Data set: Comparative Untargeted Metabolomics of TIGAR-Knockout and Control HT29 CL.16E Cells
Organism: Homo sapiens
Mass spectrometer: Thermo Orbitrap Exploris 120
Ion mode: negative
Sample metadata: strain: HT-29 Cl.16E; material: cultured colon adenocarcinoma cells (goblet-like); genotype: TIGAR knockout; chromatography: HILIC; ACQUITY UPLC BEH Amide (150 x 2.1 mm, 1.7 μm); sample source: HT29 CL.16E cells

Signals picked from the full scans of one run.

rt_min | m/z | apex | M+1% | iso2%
5.18 | 495.050 | 1.1e6 | - | -
5.18 | 630.060 | 6.6e5 | - | -
5.18 | 299.026 | 5.5e5 | - | -
5.19 | 281.550 | 1.3e6 | 24 | -
5.19 | 202.072 | 8.8e5 | - | -
5.19 | 96.977 | 7.7e5 | - | -
5.19 | 317.099 | 6.6e5 | - | -
5.19 | 565.110 | 7.6e5 | - | -
5.19 | 203.067 | 6.6e5 | - | -
5.19 | 78.967 | 5.0e5 | - | -
5.19 | 164.955 | 2.6e6 | - | -
5.19 | 762.029 | 5.4e5 | 37 | -
5.19 | 496.074 | 5.1e5 | - | -
5.20 | 96.960 | 2.6e6 | - | -
5.20 | 112.052 | 1.4e6 | - | -
5.20 | 402.028 | 1.4e6 | - | -
5.20 | 312.856 | 1.0e6 | - | -
5.20 | 174.937 | 5.6e5 | - | -
5.20 | 628.557 | 4.9e5 | - | -
5.20 | 267.029 | 4.8e5 | - | -
5.20 | 291.083 | 1.0e6 | - | -
5.20 | 240.871 | 8.9e5 | - | -
5.20 | 309.856 | 7.2e5 | - | -
5.20 | 310.855 | 7.0e5 | - | -
5.20 | 326.066 | 6.9e5 | - | -
5.20 | 234.872 | 6.5e5 | - | -
5.20 | 306.857 | 6.4e5 | - | -
5.20 | 237.871 | 6.0e5 | - | -
5.20 | 238.870 | 5.9e5 | - | -
5.20 | 195.906 | 5.2e5 | - | -
5.20 | 650.038 | 5.0e5 | - | -
5.20 | 314.858 | 4.7e5 | - | -
5.20 | 257.007 | 4.7e5 | - | -
5.21 | 564.108 | 4.6e6 | - | -
5.21 | 194.906 | 3.1e6 | - | -
5.21 | 118.051 | 2.5e6 | 5 | -
5.21 | 74.025 | 1.4e6 | - | -
5.21 | 253.047 | 1.2e6 | - | -
5.21 | 116.929 | 8.3e5 | - | -
5.21 | 333.059 | 7.6e5 | - | -
5.21 | 272.054 | 7.0e5 | - | -
5.21 | 226.996 | 6.7e5 | - | -
5.21 | 287.034 | 5.4e5 | - | -
5.21 | 288.950 | 4.9e5 | - | -
5.21 | 209.030 | 4.9e5 | - | -
5.21 | 88.988 | 5.6e6 | 3 | -
5.21 | 88.040 | 2.4e6 | - | -
5.21 | 394.056 | 2.0e6 | 10 | -
5.21 | 561.108 | 8.3e5 | 26 | -
5.21 | 406.092 | 7.6e5 | 18 | -
5.22 | 552.108 | 2.1e6 | 22 | -
5.22 | 286.050 | 1.9e6 | - | -
5.22 | 508.118 | 1.1e6 | 19 | -
5.22 | 609.129 | 6.8e5 | 23 | -
5.22 | 252.063 | 6.6e5 | - | -
5.22 | 164.955 | 2.4e6 | - | -
5.22 | 260.071 | 7.2e5 | - | -
5.22 | 272.883 | 5.5e5 | - | -
5.23 | 133.014 | 4.9e6 | 5 | -
5.23 | 346.055 | 2.0e6 | 10 | -
5.23 | 224.068 | 1.3e6 | 9 | -
5.23 | 154.947 | 1.1e6 | - | -
5.23 | 585.106 | 1.1e6 | 17 | -
5.23 | 95.980 | 1.0e6 | - | -
5.23 | 71.014 | 7.0e5 | - | -
5.23 | 281.058 | 1.4e6 | 30 | -
5.23 | 226.083 | 9.4e5 | 12 | -
5.23 | 114.020 | 5.9e5 | - | -
5.24 | 194.906 | 2.9e6 | - | -
5.24 | 115.004 | 2.6e6 | - | -
5.24 | 154.012 | 1.0e6 | - | -
5.24 | 160.062 | 9.2e5 | - | -
5.24 | 88.040 | 4.3e6 | - | -
5.24 | 274.105 | 1.6e6 | 12 | -
5.24 | 287.049 | 1.1e6 | 10 | -
5.24 | 172.958 | 9.8e5 | - | -
5.24 | 229.083 | 6.7e5 | - | -
5.24 | 336.051 | 6.1e5 | - | -
5.24 | 96.970 | 4.1e6 | - | -
5.24 | 586.059 | 1.3e6 | 22 | -
5.24 | 565.120 | 8.0e5 | - | -
5.25 | 78.959 | 3.6e6 | - | -
5.25 | 535.037 | 2.2e6 | 16 | -
5.25 | 272.089 | 5.0e6 | - | -
5.25 | 259.022 | 7.0e5 | - | -
5.25 | 254.078 | 6.8e5 | - | -
5.25 | 296.056 | 6.2e5 | - | -
5.25 | 562.092 | 5.4e5 | - | -
5.25 | 231.968 | 4.8e5 | - | -
5.26 | 324.945 | 2.7e6 | - | -
5.26 | 112.961 | 1.8e6 | - | -
5.26 | 153.991 | 1.4e6 | - | -
5.26 | 302.045 | 8.3e5 | - | -
5.26 | 459.059 | 6.7e5 | - | -
5.26 | 191.020 | 7.6e5 | - | -
5.26 | 473.081 | 5.6e5 | - | -
5.26 | 442.086 | 4.7e5 | - | -
5.27 | 174.947 | 3.3e6 | - | -
5.27 | 88.988 | 2.9e6 | - | -
5.27 | 352.045 | 7.7e5 | - | -
5.27 | 491.085 | 2.6e6 | 17 | -
5.27 | 198.017 | 8.9e5 | - | -
5.27 | 736.121 | 7.4e5 | 23 | -
5.27 | 481.096 | 6.8e5 | 16 | -
5.27 | 273.092 | 6.4e5 | - | -
5.28 | 78.959 | 5.6e6 | - | -
5.28 | 246.968 | 4.3e6 | - | -
5.28 | 228.958 | 4.1e6 | - | -
5.28 | 338.988 | 3.9e6 | 7 | -
5.28 | 398.955 | 2.0e6 | - | -
5.28 | 343.069 | 1.7e6 | 14 | -
5.28 | 476.074 | 1.5e6 | 10 | -
5.28 | 309.040 | 1.0e6 | - | -
5.28 | 588.105 | 9.7e5 | 23 | -
5.28 | 603.075 | 9.1e5 | 36 | -
5.28 | 534.026 | 9.1e5 | - | -
5.28 | 212.963 | 8.8e5 | - | -
5.28 | 493.101 | 5.4e5 | - | -
5.28 | 609.082 | 6.0e6 | 21 | -
5.28 | 258.038 | 4.2e6 | 12 | -
5.28 | 164.955 | 2.4e6 | - | -
5.28 | 260.041 | 1.8e6 | 14 | -
5.28 | 268.916 | 1.7e6 | - | -
5.28 | 341.004 | 1.4e6 | - | -
5.28 | 227.067 | 1.4e6 | 18 | -
5.28 | 306.040 | 1.3e6 | - | -
5.28 | 380.944 | 1.3e6 | - | -
5.28 | 297.004 | 1.3e6 | - | -
5.28 | 304.037 | 7.8e5 | 25 | -
5.28 | 357.103 | 6.9e5 | - | -
5.28 | 400.971 | 5.8e5 | - | -
5.28 | 248.984 | 5.8e5 | - | -
5.28 | 270.932 | 5.0e5 | - | -
5.28 | 346.893 | 4.8e5 | - | -
5.28 | 364.949 | 4.8e5 | - | -
5.28 | 608.097 | 4.7e5 | - | -
5.28 | 282.558 | 4.5e6 | 4 | -
5.28 | 133.014 | 3.9e6 | - | -
5.28 | 98.956 | 2.8e6 | - | -
5.28 | 268.013 | 6.8e5 | - | -
5.29 | 266.958 | 3.0e6 | - | -
5.29 | 409.065 | 1.2e6 | 16 | -
5.29 | 326.925 | 1.8e6 | - | -
5.29 | 189.052 | 1.0e6 | - | -
5.29 | 268.974 | 8.9e5 | - | -
5.29 | 308.914 | 5.6e5 | - | -
5.30 | 98.956 | 5.3e6 | - | -
5.30 | 171.006 | 3.4e6 | - | -
5.30 | 322.045 | 1.3e6 | 12 | -
5.30 | 253.914 | 1.3e6 | - | -
5.30 | 98.964 | 1.1e6 | - | -
5.30 | 635.122 | 6.3e5 | - | -
5.30 | 455.071 | 5.9e5 | - | -
5.30 | 319.016 | 4.8e5 | - | -
5.30 | 283.556 | 4.6e5 | - | -
5.30 | 271.057 | 3.9e6 | 11 | -
5.30 | 289.068 | 2.7e6 | 10 | -
5.30 | 156.927 | 1.9e6 | - | -
5.30 | 254.911 | 1.1e6 | - | -
5.30 | 283.060 | 1.1e6 | - | -
5.30 | 338.049 | 9.8e5 | - | -
5.30 | 290.088 | 9.0e5 | - | -
5.30 | 441.037 | 6.2e5 | - | -
5.30 | 433.095 | 6.0e5 | - | -
5.30 | 733.089 | 5.2e5 | 25 | -
5.30 | 661.091 | 5.0e5 | - | -
5.31 | 711.107 | 2.6e6 | 28 | 5
5.31 | 330.892 | 8.5e5 | 18 | 21
5.31 | 212.981 | 1.6e6 | - | -
5.31 | 621.085 | 1.5e6 | 23 | -
5.31 | 136.965 | 7.3e5 | - | -
5.32 | 176.933 | 8.8e5 | - | -
5.32 | 664.091 | 4.3e6 | 24 | 14
5.32 | 175.937 | 1.4e6 | - | -
5.33 | 196.923 | 4.0e6 | - | -
5.33 | 216.909 | 2.9e6 | - | -
5.33 | 112.961 | 1.8e6 | - | -
5.33 | 118.942 | 8.6e5 | - | -
5.33 | 195.927 | 8.0e5 | - | -
5.33 | 176.917 | 7.5e5 | - | -
5.33 | 196.932 | 6.8e5 | - | -
5.33 | 259.839 | 5.6e5 | - | -
5.33 | 164.955 | 2.7e6 | - | -
5.33 | 451.044 | 2.6e6 | 10 | -
5.33 | 131.046 | 2.2e6 | - | -
5.33 | 236.884 | 1.3e6 | - | -
5.33 | 97.959 | 1.2e6 | - | -
5.33 | 762.058 | 6.0e5 | - | -
5.33 | 79.957 | 5.4e5 | - | -
5.33 | 663.086 | 5.5e5 | - | -
5.34 | 475.081 | 3.5e6 | 16 | 8
5.34 | 183.967 | 1.6e6 | - | -
5.34 | 114.020 | 1.3e6 | - | -
5.34 | 353.077 | 5.7e6 | 12 | -
5.34 | 326.979 | 4.0e6 | 6 | 5
5.34 | 755.074 | 2.4e6 | 25 | -
5.34 | 530.961 | 6.2e5 | - | -
5.35 | 130.051 | 4.3e6 | - | -
5.35 | 606.074 | 3.7e6 | 17 | -
5.35 | 266.958 | 3.7e6 | - | -
